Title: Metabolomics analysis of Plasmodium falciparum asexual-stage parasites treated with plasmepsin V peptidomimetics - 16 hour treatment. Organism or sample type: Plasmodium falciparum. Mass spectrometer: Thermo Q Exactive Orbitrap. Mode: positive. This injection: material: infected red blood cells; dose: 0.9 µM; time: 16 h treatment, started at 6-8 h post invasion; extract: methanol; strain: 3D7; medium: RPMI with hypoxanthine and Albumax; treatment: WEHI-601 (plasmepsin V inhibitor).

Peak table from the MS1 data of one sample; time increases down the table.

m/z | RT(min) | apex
212.116 | 19.29 | 4.4e4
340.337 | 19.31 | 7.7e4
329.005 | 19.31 | 6.8e4
340.717 | 19.31 | 4.6e4
227.151 | 19.31 | 4.6e4
227.139 | 19.31 | 4.0e4
195.968 | 19.36 | 7.1e4
340.203 | 19.37 | 6.5e4
137.984 | 19.47 | 4.7e4
277.179 | 19.47 | 3.9e4
178.903 | 19.49 | 4.0e4
285.241 | 19.54 | 1.4e5
343.306 | 19.56 | 9.8e4
453.409 | 19.56 | 6.3e4
294.206 | 19.56 | 4.2e4
213.177 | 19.56 | 4.0e4
217.950 | 19.57 | 5.9e4
195.065 | 19.57 | 4.5e4
302.565 | 19.63 | 5.8e4
227.216 | 19.63 | 4.6e4
312.217 | 19.63 | 3.6e4
340.192 | 19.64 | 6.2e4
227.151 | 19.64 | 4.7e4
351.249 | 19.67 | 5.6e4
203.106 | 19.67 | 4.2e4
100.112 | 19.71 | 1.0e5
176.923 | 19.71 | 3.9e4
132.121 | 19.79 | 1.6e5
177.957 | 19.81 | 9.1e4
340.179 | 19.84 | 6.1e4
453.409 | 19.88 | 6.1e4
227.213 | 19.88 | 4.8e4
453.256 | 19.88 | 3.6e4
106.086 | 19.89 | 5.3e4
162.929 | 19.91 | 6.7e4
177.091 | 19.93 | 5.2e4
239.127 | 19.94 | 6.5e4
165.054 | 19.94 | 4.3e4
130.966 | 19.94 | 3.7e4
462.349 | 19.96 | 5.2e4
340.178 | 19.98 | 5.5e4
412.795 | 19.98 | 3.9e4
146.081 | 19.98 | 3.6e4
340.293 | 20.01 | 5.6e4
373.233 | 20.03 | 7.6e4
150.026 | 20.03 | 4.8e4
252.144 | 20.05 | 1.1e5
340.327 | 20.05 | 6.9e4
159.117 | 20.06 | 3.6e4
340.717 | 20.16 | 4.0e4
235.117 | 20.20 | 8.7e4
660.053 | 20.20 | 4.6e4
659.902 | 20.21 | 1.3e5
612.623 | 20.21 | 9.6e4
779.516 | 20.21 | 4.8e4
572.049 | 20.21 | 4.5e4
340.191 | 20.21 | 4.4e4
571.984 | 20.23 | 8.9e4
714.891 | 20.23 | 4.7e4
299.712 | 20.23 | 4.1e4
612.550 | 20.25 | 9.6e4
612.909 | 20.25 | 7.6e4
536.298 | 20.25 | 5.6e4
571.915 | 20.25 | 4.3e4
952.631 | 20.25 | 3.9e4
612.693 | 20.26 | 1.2e5
659.977 | 20.26 | 9.3e4
612.978 | 20.26 | 7.8e4
571.781 | 20.26 | 5.4e4
857.565 | 20.26 | 5.3e4
612.766 | 20.28 | 1.3e5
612.836 | 20.28 | 9.8e4
714.641 | 20.28 | 7.4e4
659.747 | 20.28 | 7.3e4
659.823 | 20.28 | 6.8e4
779.607 | 20.28 | 5.5e4
714.557 | 20.28 | 5.1e4
714.723 | 20.31 | 1.1e5
779.699 | 20.31 | 6.9e4
571.847 | 20.31 | 5.3e4
205.154 | 20.33 | 8.6e4
659.670 | 20.33 | 7.9e4
659.591 | 20.33 | 6.5e4
214.647 | 20.35 | 1.0e5
340.326 | 20.38 | 4.2e4
227.199 | 20.38 | 3.7e4
453.409 | 20.40 | 5.0e4
340.179 | 20.40 | 4.9e4
227.152 | 20.41 | 3.7e4
263.910 | 20.43 | 4.8e4
96.957 | 20.47 | 6.1e4
285.742 | 20.48 | 5.6e4
349.766 | 20.55 | 8.1e4
185.128 | 20.57 | 3.7e5
300.203 | 20.57 | 8.4e4
340.314 | 20.57 | 5.6e4
599.400 | 20.57 | 4.9e4
475.324 | 20.58 | 4.0e4
340.225 | 20.60 | 1.1e5
370.252 | 20.62 | 1.8e5
